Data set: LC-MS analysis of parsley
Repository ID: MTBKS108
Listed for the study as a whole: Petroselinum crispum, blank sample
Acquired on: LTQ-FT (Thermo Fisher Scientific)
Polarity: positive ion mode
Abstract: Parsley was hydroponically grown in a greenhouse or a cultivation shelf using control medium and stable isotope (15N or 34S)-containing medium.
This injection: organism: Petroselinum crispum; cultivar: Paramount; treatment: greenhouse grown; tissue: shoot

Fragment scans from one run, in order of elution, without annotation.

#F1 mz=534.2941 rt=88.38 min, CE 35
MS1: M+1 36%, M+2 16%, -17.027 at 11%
428.024 → 100
427.000 → 49
238.121 → 44
237.117 → 40
425.903 → 25
281.900 → 24
209.074 → 18
164.964 → 18
209.941 → 15
220.866 → 14
326.089 → 14
517.288 → 13
280.919 → 12
176.947 → 11
265.089 → 11
266.000 → 11
310.023 → 11
208.201 → 10
499.481 → 9
424.925 → 9
308.904 → 8
221.993 → 8

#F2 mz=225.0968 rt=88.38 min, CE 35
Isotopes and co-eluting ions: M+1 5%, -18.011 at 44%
207.033 → 100
183.951 → 54
182.942 → 32
169.004 → 19
189.060 → 17
155.047 → 16
165.072 → 11
140.905 → 10
179.176 → 10
208.110 → 9
197.137 → 9
167.017 → 8
147.083 → 8
143.104 → 6
196.226 → 6
209.080 → 6
104.988 → 6
154.085 → 5
168.043 → 5
195.090 → 4
94.897 → 4
201.798 → 4

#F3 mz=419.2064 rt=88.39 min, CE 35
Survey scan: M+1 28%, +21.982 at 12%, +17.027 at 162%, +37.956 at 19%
401.319 → 100
231.008 → 50
151.068 → 37
169.102 → 18
345.188 → 15
271.097 → 14
349.357 → 11
355.327 → 8
267.110 → 8
255.206 → 8
272.996 → 8
329.210 → 6
315.278 → 5
268.936 → 5
320.019 → 5
335.092 → 5
178.871 → 5
181.030 → 5
227.182 → 5
189.207 → 4
341.389 → 4
331.401 → 4

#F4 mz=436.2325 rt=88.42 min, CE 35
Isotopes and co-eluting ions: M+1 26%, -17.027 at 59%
419.178 → 100
418.411 → 78
401.196 → 25
377.327 → 12
400.423 → 6
352.093 → 5
275.122 → 4
290.789 → 3
417.075 → 3
334.000 → 3
338.107 → 3
157.056 → 3
402.194 → 3
126.137 → 3
321.793 → 3
130.061 → 3
159.073 → 3
385.246 → 2
383.317 → 2
151.086 → 2
386.965 → 2
287.983 → 2

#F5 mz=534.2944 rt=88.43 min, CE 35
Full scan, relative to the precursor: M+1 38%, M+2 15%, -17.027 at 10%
427.964 → 100
427.085 → 76
237.037 → 53
238.065 → 43
426.053 → 35
209.010 → 32
282.048 → 30
280.906 → 26
164.914 → 24
209.992 → 21
309.070 → 19
220.941 → 17
517.205 → 16
264.928 → 14
310.048 → 13
176.958 → 13
208.238 → 13
206.989 → 13
325.945 → 13
424.901 → 12
166.034 → 12
252.903 → 11

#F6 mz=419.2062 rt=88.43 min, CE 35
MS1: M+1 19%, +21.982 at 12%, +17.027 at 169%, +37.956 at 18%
401.377 → 100
231.058 → 77
151.078 → 39
400.726 → 38
255.120 → 22
169.003 → 18
359.406 → 16
317.036 → 12
345.014 → 12
335.199 → 10
373.290 → 9
361.175 → 8
383.071 → 8
189.154 → 7
377.408 → 7
271.000 → 7
331.100 → 7
132.997 → 6
207.182 → 6
313.169 → 5
295.261 → 5
174.955 → 4

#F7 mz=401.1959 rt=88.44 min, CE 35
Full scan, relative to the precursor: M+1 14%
383.149 → 100
317.185 → 77
313.181 → 73
155.097 → 57
339.262 → 52
355.203 → 47
243.248 → 44
303.195 → 40
283.146 → 40
169.074 → 38
215.091 → 34
331.133 → 34
229.200 → 33
140.966 → 30
255.081 → 29
167.058 → 29
225.195 → 29
211.108 → 27
197.112 → 27
144.976 → 23
152.996 → 23
263.023 → 23

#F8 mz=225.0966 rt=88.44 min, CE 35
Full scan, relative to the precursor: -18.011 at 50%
206.966 → 100
183.989 → 34
182.923 → 24
155.010 → 18
189.105 → 17
197.128 → 15
179.113 → 15
169.036 → 14
208.013 → 11
141.046 → 10
104.918 → 9
154.125 → 8
167.001 → 6
209.003 → 6
164.947 → 6
151.054 → 6
118.997 → 6
147.009 → 5
127.004 → 4
95.105 → 4
181.070 → 4
153.037 → 4

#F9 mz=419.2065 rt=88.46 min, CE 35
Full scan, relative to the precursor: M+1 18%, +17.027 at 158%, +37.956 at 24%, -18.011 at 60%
401.144 → 100
231.036 → 57
151.056 → 54
281.233 → 16
271.087 → 15
168.921 → 15
317.202 → 15
255.164 → 15
207.079 → 14
345.198 → 10
329.149 → 9
132.988 → 9
373.149 → 8
359.093 → 8
183.033 → 8
212.830 → 7
128.894 → 6
305.125 → 6
377.304 → 6
391.198 → 6
357.285 → 5
149.073 → 5

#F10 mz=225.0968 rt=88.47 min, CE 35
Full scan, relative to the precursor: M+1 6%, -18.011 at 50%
207.034 → 100
183.931 → 45
182.970 → 23
189.078 → 20
197.094 → 18
155.051 → 16
169.115 → 15
165.122 → 11
140.855 → 10
209.066 → 9
208.185 → 9
153.075 → 9
128.967 → 8
153.827 → 8
179.065 → 8
143.166 → 7
210.103 → 6
168.138 → 6
167.170 → 5
146.912 → 5
181.222 → 5
104.938 → 4

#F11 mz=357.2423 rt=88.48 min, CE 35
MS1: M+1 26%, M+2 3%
340.339 → 100
260.101 → 31
191.131 → 20
302.281 → 12
192.133 → 11
258.186 → 11
274.116 → 9
339.719 → 8
259.107 → 7
242.307 → 7
241.216 → 6
205.035 → 5
151.070 → 5
105.949 → 5
257.205 → 4
177.131 → 4
322.293 → 4
316.334 → 3
216.228 → 3
163.067 → 3
175.176 → 3
176.061 → 3

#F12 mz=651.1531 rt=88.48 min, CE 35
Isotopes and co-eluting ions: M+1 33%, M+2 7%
271.079 → 100
519.121 → 62
565.044 → 7
433.109 → 6
475.184 → 2
501.063 → 2
633.352 → 2
403.209 → 2
313.090 → 1
632.366 → 1

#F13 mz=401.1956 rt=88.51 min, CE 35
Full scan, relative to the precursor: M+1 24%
383.109 → 100
313.310 → 90
155.043 → 63
317.127 → 62
339.171 → 49
211.107 → 45
355.205 → 45
331.228 → 43
303.144 → 42
243.171 → 42
169.069 → 39
283.272 → 38
229.208 → 33
141.082 → 32
285.234 → 28
152.805 → 27
215.183 → 27
195.094 → 26
225.118 → 25
183.170 → 25
263.004 → 25
167.034 → 24

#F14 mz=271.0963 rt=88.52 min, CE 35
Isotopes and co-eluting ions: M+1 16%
203.053 → 100
152.976 → 2
253.128 → 2
215.056 → 1

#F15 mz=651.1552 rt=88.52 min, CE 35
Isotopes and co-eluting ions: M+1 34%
271.010 → 100
519.189 → 60
565.074 → 5
433.144 → 4
475.110 → 3
403.146 → 3
632.519 → 2

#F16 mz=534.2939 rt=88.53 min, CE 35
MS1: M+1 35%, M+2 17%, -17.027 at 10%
428.974 → 100
239.171 → 64
428.143 → 45
427.028 → 41
282.907 → 40
237.064 → 22
208.961 → 21
265.034 → 19
426.425 → 18
518.328 → 17
326.962 → 17
238.121 → 17
266.815 → 16
253.072 → 14
210.997 → 14
164.980 → 14
424.994 → 12
371.032 → 12
500.918 → 12
210.024 → 12
255.061 → 9
299.004 → 9

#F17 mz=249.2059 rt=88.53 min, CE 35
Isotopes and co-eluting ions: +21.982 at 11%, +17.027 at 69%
172.900 → 100
114.874 → 24
231.018 → 21
116.922 → 11
175.065 → 6
122.135 → 6
101.003 → 6
188.952 → 4
207.244 → 3
216.016 → 3
104.981 → 3
234.128 → 3
122.958 → 2
221.110 → 2
203.158 → 2
191.145 → 2
106.042 → 2
171.054 → 2
247.033 → 2
174.047 → 2
231.856 → 1
159.113 → 1

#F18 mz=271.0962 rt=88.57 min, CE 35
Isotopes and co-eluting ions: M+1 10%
202.999 → 100
271.097 → 5
252.994 → 3
152.957 → 2

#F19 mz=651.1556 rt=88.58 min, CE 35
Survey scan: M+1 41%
271.046 → 100
519.140 → 62
433.038 → 7
565.047 → 4
475.049 → 3
403.093 → 2
313.202 → 2
633.508 → 2

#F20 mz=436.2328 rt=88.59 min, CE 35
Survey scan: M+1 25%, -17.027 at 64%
419.396 → 100
375.221 → 39
349.189 → 34
378.733 → 31
379.414 → 30
393.212 → 24
353.308 → 23
377.120 → 22
400.720 → 20
418.398 → 17
391.081 → 16
335.043 → 15
420.284 → 14
355.689 → 13
402.349 → 12
362.925 → 11
277.077 → 11
351.156 → 10
311.065 → 10
161.037 → 10
401.477 → 9
249.027 → 9

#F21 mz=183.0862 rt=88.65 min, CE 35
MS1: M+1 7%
164.928 → 100
146.943 → 63
128.999 → 10
111.026 → 4
68.962 → 3
98.914 → 3
141.900 → 1

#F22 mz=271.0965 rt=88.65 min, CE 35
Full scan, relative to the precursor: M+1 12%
203.019 → 100
153.016 → 2
215.013 → 2
253.167 → 2

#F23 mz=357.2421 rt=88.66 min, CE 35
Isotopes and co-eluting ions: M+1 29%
338.827 → 100
191.140 → 87
259.197 → 76
273.241 → 58
257.224 → 51
241.024 → 34
301.063 → 27
204.922 → 26
321.199 → 25
283.254 → 22
177.066 → 18
207.112 → 18
287.195 → 17
175.006 → 17
149.071 → 16
221.129 → 15
150.954 → 15
299.368 → 14
217.261 → 14
269.092 → 12
325.382 → 11
247.066 → 11

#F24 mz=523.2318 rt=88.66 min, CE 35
505.401 → 100
184.166 → 84
504.285 → 76
177.021 → 71
463.373 → 65
329.169 → 33
419.247 → 29
491.358 → 29
487.407 → 29
506.544 → 28
293.220 → 27
391.265 → 23
336.889 → 21
449.455 → 20
241.244 → 19
338.216 → 19
373.346 → 19
311.048 → 18
341.354 → 18
277.101 → 17
267.280 → 16
477.421 → 15

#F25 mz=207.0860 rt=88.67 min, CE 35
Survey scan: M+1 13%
188.989 → 100
151.057 → 64
128.941 → 43
133.059 → 33
176.087 → 27
146.898 → 26
145.148 → 19
88.960 → 15
110.973 → 11
177.130 → 10
179.039 → 8
68.966 → 7
192.056 → 7
175.181 → 5
163.193 → 3
149.105 → 3
165.156 → 3
171.040 → 2
85.080 → 2
161.073 → 2
100.855 → 2
83.001 → 2

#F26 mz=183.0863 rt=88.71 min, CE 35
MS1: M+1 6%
164.906 → 100
146.972 → 64
128.996 → 11
68.983 → 4
98.968 → 3
110.909 → 3
86.942 → 1
123.087 → 1
142.066 → 1

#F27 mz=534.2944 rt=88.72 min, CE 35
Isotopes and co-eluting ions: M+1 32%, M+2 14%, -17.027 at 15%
426.998 → 100
237.041 → 98
280.943 → 41
209.039 → 41
516.712 → 33
424.972 → 28
426.349 → 23
309.069 → 23
264.988 → 21
164.992 → 20
220.934 → 19
207.090 → 18
498.751 → 13
324.882 → 12
296.954 → 12
177.097 → 11
252.859 → 9
234.917 → 8
384.475 → 7
497.542 → 6
369.163 → 5
294.806 → 5

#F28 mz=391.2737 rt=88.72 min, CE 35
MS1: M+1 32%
373.389 → 100
148.889 → 59
278.940 → 29
335.306 → 18
253.250 → 15
166.937 → 15
275.189 → 14
363.293 → 13
307.182 → 13
223.111 → 13
233.231 → 12
277.237 → 12
295.242 → 11
251.213 → 11
271.241 → 10
209.213 → 9
189.021 → 9
289.305 → 9
282.197 → 9
211.201 → 9
273.209 → 8
293.292 → 8

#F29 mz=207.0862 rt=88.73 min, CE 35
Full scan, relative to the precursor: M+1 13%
189.003 → 100
151.065 → 67
128.945 → 36
133.054 → 30
176.105 → 30
146.907 → 30
145.032 → 21
110.981 → 15
88.974 → 13
178.949 → 13
177.132 → 11
68.951 → 7
82.985 → 5
192.176 → 5
175.098 → 4
163.006 → 3
165.082 → 3
161.040 → 3
98.971 → 2
148.967 → 2
171.037 → 2
165.968 → 2

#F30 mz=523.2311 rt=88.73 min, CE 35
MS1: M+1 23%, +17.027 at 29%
505.415 → 100
504.190 → 76
184.098 → 65
337.328 → 32
292.959 → 31
419.138 → 24
465.351 → 22
449.125 → 20
229.239 → 18
241.072 → 18
514.848 → 17
388.060 → 17
341.124 → 16
463.344 → 14
391.136 → 13
177.060 → 13
521.059 → 13
469.255 → 13
461.464 → 12
477.191 → 12
450.779 → 10
267.286 → 9

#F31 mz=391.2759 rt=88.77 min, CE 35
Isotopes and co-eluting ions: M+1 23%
148.999 → 100
373.239 → 89
278.976 → 30
167.006 → 28
209.171 → 15
233.198 → 15
291.138 → 14
237.244 → 14
363.385 → 14
335.361 → 13
295.336 → 12
275.264 → 11
347.152 → 11
235.112 → 10
293.215 → 10
345.189 → 9
271.221 → 9
211.128 → 8
223.171 → 8
259.094 → 8
317.325 → 7
355.398 → 7

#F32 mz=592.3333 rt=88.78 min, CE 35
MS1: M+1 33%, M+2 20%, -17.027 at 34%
485.095 → 100
574.614 → 7
279.042 → 5
234.930 → 4
189.082 → 4
443.055 → 3
323.096 → 3
573.662 → 2
322.382 → 2
233.154 → 2
297.348 → 2
557.206 → 1
546.626 → 1
396.693 → 1
468.888 → 1
409.299 → 1
277.075 → 1
367.235 → 1
229.077 → 1
548.486 → 1
251.140 → 1
207.115 → 1

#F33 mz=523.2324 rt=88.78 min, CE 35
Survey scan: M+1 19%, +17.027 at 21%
505.342 → 100
504.321 → 55
177.090 → 33
338.348 → 27
337.146 → 20
463.456 → 14
465.346 → 13
461.043 → 12
405.186 → 12
183.992 → 12
279.310 → 12
355.107 → 11
477.138 → 11
351.189 → 10
513.539 → 10
308.944 → 10
443.345 → 10
253.289 → 9
319.275 → 8
335.046 → 8
269.203 → 7
287.016 → 7

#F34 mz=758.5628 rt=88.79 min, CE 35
461.357 → 100
529.459 → 27
479.424 → 19
443.439 → 14
229.074 → 11
369.379 → 11
307.028 → 9
511.397 → 9
547.500 → 8
605.378 → 5
698.654 → 5
215.203 → 4
315.157 → 4
474.158 → 4
362.082 → 4
288.709 → 4
493.767 → 4
351.389 → 4
741.346 → 3
356.064 → 3
556.453 → 3
617.570 → 3

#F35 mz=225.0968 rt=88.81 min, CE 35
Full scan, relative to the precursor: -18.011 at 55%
207.003 → 100
183.969 → 32
183.006 → 20
169.129 → 14
188.996 → 14
197.129 → 13
178.948 → 11
164.989 → 10
208.097 → 9
155.087 → 8
146.977 → 7
208.989 → 7
123.010 → 7
140.913 → 6
105.034 → 6
90.913 → 5
128.996 → 5
181.053 → 3
190.171 → 3
193.103 → 3
204.789 → 3
144.999 → 3

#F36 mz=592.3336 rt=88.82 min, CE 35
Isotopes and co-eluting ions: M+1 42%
485.123 → 100
574.401 → 6
234.898 → 4
279.059 → 3
297.165 → 3
191.051 → 3
365.266 → 3
322.756 → 2
309.002 → 2
189.004 → 2
251.223 → 2
556.899 → 2
536.403 → 2
443.005 → 2
233.098 → 1
321.085 → 1
352.319 → 1
532.529 → 1
398.856 → 1
223.172 → 1
179.023 → 1

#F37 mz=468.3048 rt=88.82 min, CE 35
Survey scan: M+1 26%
450.116 → 100
327.398 → 93
451.208 → 11
432.375 → 10
407.202 → 7
405.307 → 4
410.167 → 4
419.203 → 3
427.518 → 3
296.016 → 3
193.973 → 3
186.949 → 3
279.066 → 3
415.407 → 3
225.190 → 3
240.003 → 2
281.805 → 2
211.131 → 2
209.081 → 2
247.947 → 2
366.285 → 2
426.737 → 2

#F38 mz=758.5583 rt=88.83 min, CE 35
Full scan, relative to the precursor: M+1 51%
461.362 → 100
605.418 → 23
529.452 → 18
307.180 → 15
443.332 → 10
547.463 → 9
479.575 → 9
455.548 → 9
741.612 → 8
478.474 → 8
623.314 → 8
349.355 → 7
740.036 → 7
407.331 → 6
271.182 → 6
401.802 → 5
228.937 → 4
215.165 → 4
230.873 → 4
403.165 → 4
571.346 → 4
708.980 → 3

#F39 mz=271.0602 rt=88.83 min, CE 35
203.000 → 100
253.121 → 2
153.046 → 2
215.069 → 1
229.000 → 1

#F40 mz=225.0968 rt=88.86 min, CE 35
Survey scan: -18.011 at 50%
207.062 → 100
183.976 → 35
182.912 → 23
189.120 → 21
169.044 → 12
155.136 → 12
165.125 → 11
197.149 → 8
208.088 → 8
147.026 → 7
181.011 → 7
166.924 → 6
141.149 → 6
208.960 → 5
108.945 → 5
201.830 → 4
142.177 → 3
104.985 → 3
151.102 → 3
168.009 → 3
153.148 → 3
163.055 → 3

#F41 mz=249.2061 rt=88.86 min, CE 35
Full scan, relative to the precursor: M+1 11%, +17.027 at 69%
173.067 → 100
231.032 → 19
116.875 → 10
174.973 → 6
100.931 → 3
188.937 → 3
123.097 → 2
190.994 → 2
122.015 → 2
207.256 → 2
137.082 → 2
104.927 → 1
232.001 → 1
106.021 → 1
221.131 → 1

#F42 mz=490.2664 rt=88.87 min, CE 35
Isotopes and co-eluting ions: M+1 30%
383.012 → 100
472.201 → 39
473.027 → 29
237.196 → 22
454.313 → 18
455.048 → 15
165.089 → 12
447.354 → 11
281.025 → 8
252.954 → 8
365.146 → 7
147.066 → 6
378.078 → 5
381.083 → 4
265.045 → 4
389.741 → 4
194.220 → 4
416.510 → 3
445.436 → 3
221.251 → 3
368.951 → 3
432.144 → 3

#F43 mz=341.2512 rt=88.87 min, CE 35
323.212 → 100
247.216 → 5
305.215 → 4
135.040 → 4
299.259 → 3
183.070 → 3
156.963 → 3
173.076 → 3
295.210 → 3
187.156 → 3
169.084 → 2
268.981 → 2
121.014 → 2
165.088 → 2
243.057 → 2
181.032 → 2
147.012 → 2
285.178 → 2
208.995 → 2
313.180 → 2
143.075 → 1
245.251 → 1

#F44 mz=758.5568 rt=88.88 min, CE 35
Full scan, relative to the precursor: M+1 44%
461.429 → 100
529.438 → 28
605.303 → 19
443.359 → 18
479.368 → 12
740.354 → 12
547.365 → 9
741.246 → 8
291.276 → 7
600.521 → 6
493.381 → 6
501.693 → 5
254.936 → 5
543.515 → 5
656.455 → 5
421.350 → 5
511.087 → 5
573.323 → 4
369.183 → 4
229.134 → 4
712.159 → 4
606.076 → 4

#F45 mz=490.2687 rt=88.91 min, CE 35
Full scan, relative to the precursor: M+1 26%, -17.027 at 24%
383.037 → 100
472.678 → 47
382.394 → 31
237.059 → 18
165.071 → 18
380.832 → 18
454.918 → 15
412.744 → 14
340.363 → 8
324.774 → 8
454.194 → 7
364.797 → 6
369.129 → 5
341.078 → 5
146.947 → 5
447.207 → 5
208.839 → 5
254.714 → 4
280.732 → 3
297.020 → 3
458.388 → 3
400.683 → 3

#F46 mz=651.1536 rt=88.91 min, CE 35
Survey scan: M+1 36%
271.128 → 100
519.194 → 54
433.180 → 4
565.050 → 4
475.171 → 4
403.208 → 2
633.295 → 2
501.047 → 1
327.229 → 1

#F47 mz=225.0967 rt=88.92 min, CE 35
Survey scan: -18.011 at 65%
207.068 → 100
183.893 → 40
182.940 → 24
189.062 → 13
165.143 → 12
197.167 → 10
179.126 → 10
155.116 → 9
146.877 → 9
208.056 → 9
141.091 → 8
208.991 → 7
105.025 → 7
167.149 → 7
154.113 → 6
143.128 → 5
210.128 → 4
153.017 → 4
133.132 → 4
161.090 → 4
196.173 → 3
145.119 → 3

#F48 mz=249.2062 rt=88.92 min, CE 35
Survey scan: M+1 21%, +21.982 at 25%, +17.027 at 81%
172.960 → 100
114.869 → 30
231.021 → 19
116.960 → 12
175.042 → 9
100.949 → 8
191.034 → 5
123.009 → 4
189.024 → 4
132.986 → 3
104.958 → 3
203.092 → 3
121.898 → 3
207.065 → 2
193.070 → 2
205.072 → 2
94.948 → 2
221.119 → 2
233.906 → 1
187.166 → 1
216.264 → 1

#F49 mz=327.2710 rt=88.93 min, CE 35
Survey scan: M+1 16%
311.325 → 100
252.891 → 32
255.096 → 16
251.075 → 15
310.715 → 14
283.212 → 8
293.197 → 8
286.734 → 7
297.287 → 7
174.860 → 7
269.231 → 6
183.126 → 6
312.357 → 4
271.138 → 4
239.221 → 4
187.167 → 4
215.234 → 4
309.315 → 4
197.089 → 4
149.104 → 3
301.223 → 3
123.148 → 3

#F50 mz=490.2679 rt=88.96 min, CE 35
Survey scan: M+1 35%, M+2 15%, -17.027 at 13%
382.869 → 100
472.804 → 22
237.124 → 18
455.038 → 17
471.842 → 13
164.950 → 13
380.775 → 12
454.314 → 9
412.784 → 8
281.110 → 5
251.179 → 5
208.847 → 4
340.837 → 4
147.087 → 4
325.121 → 4
431.482 → 4
296.800 → 3
265.266 → 3
398.845 → 3
291.045 → 2
284.102 → 2
177.002 → 2

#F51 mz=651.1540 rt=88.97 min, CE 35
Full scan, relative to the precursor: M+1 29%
271.063 → 100
519.098 → 63
565.054 → 6
433.108 → 5
475.255 → 4
403.207 → 3
633.331 → 2
313.073 → 2
500.879 → 1
632.462 → 1

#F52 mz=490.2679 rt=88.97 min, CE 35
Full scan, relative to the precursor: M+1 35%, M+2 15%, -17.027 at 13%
384.109 → 100
473.471 → 57
455.796 → 41
383.439 → 35
433.471 → 27
382.799 → 26
238.167 → 23
165.091 → 18
431.184 → 17
237.199 → 9
252.859 → 9
447.273 → 9
437.312 → 9
413.682 → 7
253.955 → 6
325.030 → 6
474.246 → 6
403.250 → 6
281.876 → 6
357.259 → 5
325.867 → 5
294.981 → 5

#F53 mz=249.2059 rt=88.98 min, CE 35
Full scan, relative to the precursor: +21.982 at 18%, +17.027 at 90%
172.985 → 100
114.874 → 32
230.991 → 18
117.022 → 12
100.920 → 6
193.163 → 5
174.980 → 4
191.073 → 3
133.125 → 3
123.027 → 3
122.049 → 3
109.087 → 2
203.172 → 2
159.105 → 2
207.163 → 2
213.263 → 2
220.821 → 2
105.022 → 2
188.965 → 2
160.838 → 2
205.224 → 1
165.089 → 1

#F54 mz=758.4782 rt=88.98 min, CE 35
461.284 → 100
529.322 → 53
443.336 → 20
605.399 → 19
479.227 → 15
741.013 → 12
717.009 → 8
547.362 → 8
419.426 → 6
341.240 → 6
627.282 → 6
623.391 → 5
561.559 → 5
672.719 → 5
458.368 → 5
723.307 → 5
525.457 → 5
323.366 → 5
556.422 → 4
530.698 → 4
728.499 → 4
701.115 → 4

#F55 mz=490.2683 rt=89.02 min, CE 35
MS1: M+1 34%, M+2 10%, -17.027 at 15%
383.939 → 100
382.940 → 24
382.045 → 17
403.202 → 17
473.035 → 16
238.086 → 16
413.794 → 14
165.107 → 11
417.080 → 10
280.921 → 9
433.410 → 9
253.824 → 9
237.141 → 8
252.837 → 7
440.790 → 6
401.771 → 6
369.907 → 6
266.871 → 5
447.463 → 5
297.106 → 5
347.403 → 5
456.238 → 5

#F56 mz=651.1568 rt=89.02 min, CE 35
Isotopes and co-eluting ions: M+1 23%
271.041 → 100
519.091 → 57
433.043 → 5
564.958 → 4
475.174 → 2
403.294 → 2
633.313 → 2
632.370 → 2
313.050 → 1
385.300 → 1
402.657 → 1

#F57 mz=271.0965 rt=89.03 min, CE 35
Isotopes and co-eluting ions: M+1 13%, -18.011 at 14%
203.081 → 100
153.039 → 4
253.174 → 3
228.976 → 2
215.136 → 2
225.202 → 1

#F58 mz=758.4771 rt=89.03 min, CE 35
461.380 → 100
529.390 → 27
229.238 → 17
479.263 → 15
605.388 → 13
443.662 → 11
307.217 → 11
739.612 → 8
369.183 → 7
547.684 → 7
547.057 → 6
740.515 → 6
741.393 → 6
623.403 → 5
712.456 → 5
478.377 → 4
698.494 → 4
392.368 → 4
700.554 → 4
723.103 → 4
482.317 → 4
471.224 → 4

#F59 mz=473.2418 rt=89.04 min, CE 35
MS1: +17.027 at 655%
455.320 → 100
456.198 → 94
384.922 → 59
383.321 → 57
313.103 → 56
437.390 → 55
253.217 → 44
271.043 → 39
385.728 → 38
339.272 → 33
309.330 → 33
341.108 → 32
443.822 → 30
312.119 → 29
193.186 → 29
287.146 → 27
229.074 → 27
434.340 → 26
328.165 → 26
454.366 → 26
343.206 → 25
204.882 → 24

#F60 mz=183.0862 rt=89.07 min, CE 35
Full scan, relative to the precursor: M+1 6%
164.950 → 100
146.967 → 60
128.995 → 11
68.945 → 4
110.996 → 3
98.995 → 2
141.850 → 1
122.995 → 1
87.000 → 1

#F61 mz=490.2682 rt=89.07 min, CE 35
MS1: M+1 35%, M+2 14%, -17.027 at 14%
383.977 → 100
382.879 → 35
473.106 → 20
473.858 → 20
382.087 → 15
238.159 → 10
433.387 → 9
297.296 → 8
456.271 → 8
413.978 → 8
253.764 → 6
164.959 → 5
326.011 → 5
209.924 → 5
341.756 → 5
417.256 → 5
403.465 → 4
281.955 → 4
165.892 → 4
281.065 → 4
369.900 → 3
413.051 → 3

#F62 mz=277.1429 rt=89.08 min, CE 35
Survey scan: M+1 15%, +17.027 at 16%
235.285 → 100
82.907 → 85
259.266 → 30
195.147 → 22
249.123 → 17
217.136 → 8
203.071 → 8
179.027 → 6
267.942 → 6
208.882 → 6
260.039 → 6
107.023 → 5
188.928 → 5
106.147 → 5
107.936 → 5
231.222 → 4
139.052 → 4
123.149 → 4
132.130 → 3
218.987 → 3
190.159 → 3
118.921 → 3

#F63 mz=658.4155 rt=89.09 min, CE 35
461.374 → 100
605.314 → 26
640.405 → 15
479.465 → 14
623.091 → 11
517.368 → 10
307.245 → 9
443.406 → 9
229.175 → 6
403.437 → 3
369.258 → 2
559.198 → 2
639.503 → 2
641.189 → 2
459.271 → 2
569.190 → 2
407.462 → 1
215.000 → 1
425.714 → 1
373.149 → 1
601.490 → 1
421.394 → 1
